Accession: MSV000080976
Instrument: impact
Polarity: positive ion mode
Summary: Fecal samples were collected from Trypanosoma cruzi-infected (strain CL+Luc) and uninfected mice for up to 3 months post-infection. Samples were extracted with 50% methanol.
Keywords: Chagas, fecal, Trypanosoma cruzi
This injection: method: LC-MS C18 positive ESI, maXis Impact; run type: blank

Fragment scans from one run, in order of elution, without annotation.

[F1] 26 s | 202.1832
176.9849(999)
174.9877(584)
194.9951(484)
158.9745(413)
102.0962(316)
184.9720(178)
156.9780(163)
202.1830(151)
138.9671(144)
140.9628(83)
150.9600(81)
85.0708(73)
168.9666(73)
159.9753(55)
79.0607(50)
178.9777(46)
133.0095(46)
157.9775(46)
177.9860(43)
141.9634(42)

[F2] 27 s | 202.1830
176.9839(999)
174.9885(505)
194.9944(491)
158.9738(352)
102.0953(239)
156.9791(231)
140.9635(169)
150.9580(111)
202.1837(101)
120.9592(87)
184.9693(79)
138.9660(73)
178.9805(73)
122.9541(70)
177.9849(57)
132.9757(52)
84.0867(51)
175.9913(50)

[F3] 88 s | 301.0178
186.0931(999)
221.0617(694)
185.0852(437)
248.9437(277)
108.0736(225)
230.9311(193)
204.0347(161)
223.0596(146)
266.9527(141)
263.9082(108)
107.0658(105)
212.9216(102)
269.9199(70)
187.0950(61)
249.9445(60)
169.0677(51)
219.0430(50)
222.0579(50)
213.9222(48)
231.9338(45)
206.0304(43)

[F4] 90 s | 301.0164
186.0930(999)
221.0620(697)
185.0854(526)
248.9418(238)
230.9344(228)
108.0737(216)
266.9534(215)
212.9211(165)
223.0604(125)
204.0348(118)
219.0443(95)
263.9075(95)
107.0647(91)
187.0959(81)
194.9096(65)
206.0328(65)
250.9428(58)
290.9012(56)
169.0669(51)
261.9401(43)

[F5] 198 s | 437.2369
437.2368(999)
368.8844(103)
378.8732(92)
246.0304(70)
360.8675(49)
396.8809(49)
332.8683(46)
350.8788(36)
380.8688(34)
386.8990(29)
200.0274(27)
318.9105(26)
228.0235(26)
322.8900(24)
342.8506(24)

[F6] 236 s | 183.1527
72.0874(999)
174.9903(327)
176.9839(304)
142.9897(158)
113.9691(151)
97.9728(124)
156.9765(114)
133.9830(105)
158.9757(83)
73.0875(68)
118.9459(58)
120.9585(53)
158.9949(53)
124.9756(52)

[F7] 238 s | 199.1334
174.9879(999)
176.9848(794)
156.9775(399)
158.9727(347)
194.9929(252)
138.9680(141)
106.9959(103)
120.9580(82)
140.9635(76)
175.9889(66)
125.0072(63)
192.9851(50)

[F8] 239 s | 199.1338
174.9867(999)
176.9846(759)
194.9940(334)
158.9740(270)
156.9764(255)
138.9670(230)
125.0059(153)
106.9967(124)
192.9875(113)
97.0142(99)
140.9637(95)
116.9810(74)
120.9580(66)
150.9619(55)
175.9753(54)

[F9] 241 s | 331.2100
331.2116(999)
329.1930(129)
269.9263(117)
260.9213(70)

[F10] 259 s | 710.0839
129.1063(999)
84.0868(284)
240.1361(220)
244.1341(208)
226.1220(174)
130.1101(149)
70.0726(140)
106.0553(139)
344.1262(125)
84.0495(110)
217.0839(103)
102.0603(100)
216.1387(95)
86.1004(93)
201.0884(88)
213.0915(85)
187.0752(82)
209.0957(76)
183.1532(73)
203.1036(68)
442.2308(67)
274.1079(66)
258.1472(62)
139.0898(61)
211.1540(61)
227.1194(61)
101.0760(60)
215.1419(59)
185.0949(58)
157.1002(58)
313.1915(58)
243.1405(57)
187.1457(57)
159.0802(54)
548.7735(53)
183.0787(52)

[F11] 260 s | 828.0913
129.1065(999)
226.1216(276)
213.0899(186)
84.0852(179)
244.1312(155)
183.1541(124)
185.0970(89)
217.0860(81)
187.0709(75)
130.1097(73)
215.1417(73)
211.1520(72)
240.1399(72)
102.0587(69)
313.1878(68)
544.2174(64)
136.0777(63)
258.1526(62)
774.4213(61)
86.1016(61)
619.3109(60)
216.1397(58)
373.1771(57)
106.0524(57)
825.9700(55)
754.7275(52)
258.1075(51)
415.1562(50)
184.1122(47)
209.0941(47)
442.2303(47)
208.1057(46)
717.3267(46)

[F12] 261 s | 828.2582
129.1061(999)
244.1360(194)
240.1387(190)
213.0910(179)
226.1220(177)
84.0851(92)
825.9587(91)
70.0712(88)
258.1463(87)
209.0962(84)
102.0586(82)
216.1297(82)
828.2656(79)
198.1249(78)
415.1740(74)
212.1064(72)
183.1510(67)
773.6405(67)
243.1341(66)
227.1269(66)
491.2022(66)
817.4290(64)
544.2123(63)
373.1728(61)
314.1964(61)
355.1635(61)
585.2549(59)
88.0444(58)
784.0764(58)
130.1103(55)
159.0827(55)

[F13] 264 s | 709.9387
129.1064(999)
84.0862(292)
244.1316(181)
226.1224(179)
213.0914(155)
102.0596(154)
240.1357(154)
84.0514(149)
585.2484(142)
344.1267(133)
130.1092(108)
86.1015(108)
442.2296(104)
215.1418(93)
106.0545(85)
368.1932(80)
185.0947(80)
199.0748(76)
183.1537(74)
313.1914(72)
187.0753(70)
355.1601(70)
201.0947(69)
211.1466(69)
415.1586(68)
216.1381(67)
386.2007(67)
635.3403(67)
70.0722(61)
208.1134(60)
676.8541(60)
200.1064(59)
85.0896(59)
129.0717(59)
101.1108(58)
658.2922(58)

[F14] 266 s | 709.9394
129.1068(999)
240.1356(220)
84.0876(169)
86.1027(165)
244.1335(158)
102.0619(143)
226.1252(123)
213.0906(119)
215.1419(116)
313.1904(116)
585.2477(111)
84.0488(105)
106.0548(93)
141.1063(92)
344.1272(87)
217.0794(82)
544.2125(81)
230.1253(80)
198.1284(79)
104.0542(75)
187.0735(73)
130.1108(72)
355.1619(70)
209.0923(68)
323.1729(68)
386.2019(67)
442.2117(64)
543.2874(64)
332.1317(64)
497.2671(63)
460.2485(61)
185.0976(61)
391.1985(60)
488.8044(59)
120.0834(59)
259.1317(57)

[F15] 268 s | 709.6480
129.1066(999)
240.1347(233)
213.0905(220)
84.0864(179)
226.1217(156)
102.0595(141)
585.2530(122)
244.1312(120)
544.2126(108)
217.0825(108)
187.0779(107)
70.0712(100)
106.0540(92)
344.1269(86)
130.1087(85)
257.2036(83)
209.0932(82)
543.2797(82)
655.9493(77)
84.0509(75)
442.2300(72)
185.0951(70)
586.2599(70)
313.1891(69)
258.1099(64)
258.1484(63)
355.1679(63)
455.2047(61)
222.1305(60)
216.1363(60)
314.1863(58)
639.1253(58)
167.1251(55)
86.1010(55)
139.0904(55)
497.2465(55)

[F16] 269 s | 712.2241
129.1061(999)
240.1364(206)
226.1212(183)
84.0878(149)
106.0549(145)
244.1348(145)
585.2521(130)
84.0506(130)
217.0850(122)
102.0606(108)
213.0907(108)
101.0769(105)
183.1518(105)
185.0951(96)
187.1476(88)
216.1344(85)
344.1299(82)
130.0543(76)
415.1594(75)
355.1685(71)
258.1459(69)
212.1022(69)
86.1028(67)
543.2698(67)
655.9481(66)
104.0549(66)
215.1407(64)
70.0717(59)
514.2676(55)
130.1102(52)
208.1103(50)
129.0686(49)
219.0831(48)
198.1198(48)
167.1207(47)
141.1048(47)

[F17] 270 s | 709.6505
129.1066(999)
84.0871(232)
244.1304(231)
226.1212(219)
240.1321(188)
344.1296(171)
106.0551(164)
102.0612(148)
213.0902(145)
585.2628(133)
130.1110(120)
211.1448(116)
84.0489(99)
183.1532(82)
217.0861(80)
258.1095(78)
313.1920(76)
195.1161(70)
187.0746(69)
544.2042(69)
514.2576(68)
86.1013(67)
130.0533(66)
101.0756(64)
345.1854(64)
656.3565(64)
185.0938(62)
355.1583(62)
243.1368(58)
442.2341(58)
139.0907(56)
205.1013(56)
326.1773(56)
327.1682(54)
110.0759(54)
373.1655(54)

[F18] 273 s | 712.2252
129.1065(999)
102.0603(201)
226.1216(181)
84.0863(179)
84.0503(170)
244.1323(167)
106.0559(164)
86.1031(147)
185.0953(142)
217.0838(133)
183.1529(132)
585.2546(120)
313.1916(112)
201.0890(101)
198.1263(99)
213.0912(91)
70.0710(90)
442.2338(77)
373.1713(74)
209.0950(73)
130.1082(71)
656.3624(69)
130.0537(69)
274.1059(66)
344.1271(65)
543.2715(64)
216.1347(63)
240.1423(63)
215.1428(59)
187.0768(58)
525.2625(56)
243.1385(55)
638.7191(53)
110.0768(53)
227.0759(53)
87.0642(52)

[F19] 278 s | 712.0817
129.1065(999)
84.0863(225)
240.1369(193)
106.0548(178)
102.0594(177)
213.0895(164)
226.1214(157)
84.0504(111)
244.1308(97)
585.2505(95)
130.1091(90)
183.1543(81)
217.0823(80)
101.0752(80)
215.1401(74)
187.0758(69)
544.2067(67)
313.1858(64)
344.1320(64)
159.0805(59)
258.1461(59)
198.1275(57)
415.1685(57)
355.1671(57)
216.1362(56)
543.2789(55)
219.0824(53)
185.0967(52)
130.0546(51)
586.2581(51)
619.3087(51)
70.0697(47)
231.1038(47)
373.1707(47)
655.7624(47)
147.0802(46)

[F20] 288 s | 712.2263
129.1064(999)
84.0864(261)
240.1365(219)
226.1204(195)
106.0555(171)
216.1383(153)
183.1558(150)
213.0884(149)
244.1315(148)
313.1884(123)
344.1285(115)
215.1413(101)
102.0603(96)
217.0824(89)
84.0487(83)
585.2592(83)
86.1003(79)
187.0749(72)
70.0720(71)
101.0744(70)
442.2335(69)
258.1126(68)
104.0575(59)
211.1458(59)
209.0979(57)
443.2330(56)
638.7395(56)
373.1769(54)
656.3546(54)
313.1501(54)
130.1055(53)
371.1922(53)
212.1055(52)
185.0970(51)
242.1866(51)
619.3110(51)

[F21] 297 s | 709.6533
129.1065(999)
84.0865(258)
86.1011(163)
102.0592(134)
106.0555(116)
240.1367(111)
213.0917(107)
244.1305(103)
84.0486(101)
313.1918(98)
226.1230(93)
187.0759(87)
585.2499(80)
215.1474(77)
258.1452(74)
217.0819(71)
183.1521(71)
185.0966(65)
258.1103(65)
130.0538(63)
344.1310(62)
197.1667(61)
198.1251(56)
130.1092(56)
211.1500(54)
227.1209(54)
544.2174(52)
543.2751(51)
129.0681(50)
70.0736(49)
155.0852(48)
120.0837(47)
157.1001(47)
326.1718(46)
373.1793(45)
203.1005(45)

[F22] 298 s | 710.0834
129.1066(999)
84.0873(301)
226.1214(189)
240.1364(181)
213.0886(159)
86.1025(141)
106.0557(127)
102.0607(122)
244.1331(121)
216.1376(110)
217.0842(107)
120.0850(94)
84.0500(89)
585.2588(88)
211.1479(80)
70.0722(79)
187.0756(79)
656.3626(75)
656.1588(72)
185.0937(69)
442.2372(66)
231.0999(63)
130.1091(62)
195.1197(60)
355.1633(60)
183.1515(58)
227.1250(58)
104.0577(57)
209.0946(57)
155.0897(56)
344.1288(55)
655.9598(54)
258.1120(53)
130.0557(52)
413.2246(51)
630.2722(51)

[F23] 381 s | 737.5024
737.5020(999)
129.1058(22)

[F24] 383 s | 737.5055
737.5026(999)
184.0760(28)

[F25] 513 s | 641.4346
641.4371(999)
117.0967(64)
175.1383(51)

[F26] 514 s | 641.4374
641.4349(999)
117.0951(54)

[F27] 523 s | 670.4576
670.4555(999)
117.0948(81)
175.1363(59)

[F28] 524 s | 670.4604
670.4559(999)
117.0953(59)
563.3784(47)
175.1359(42)
186.1271(38)

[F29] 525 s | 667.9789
175.1361(999)
117.0947(802)

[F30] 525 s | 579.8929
87.0495(999)
397.3707(910)
559.3596(798)
203.1271(604)
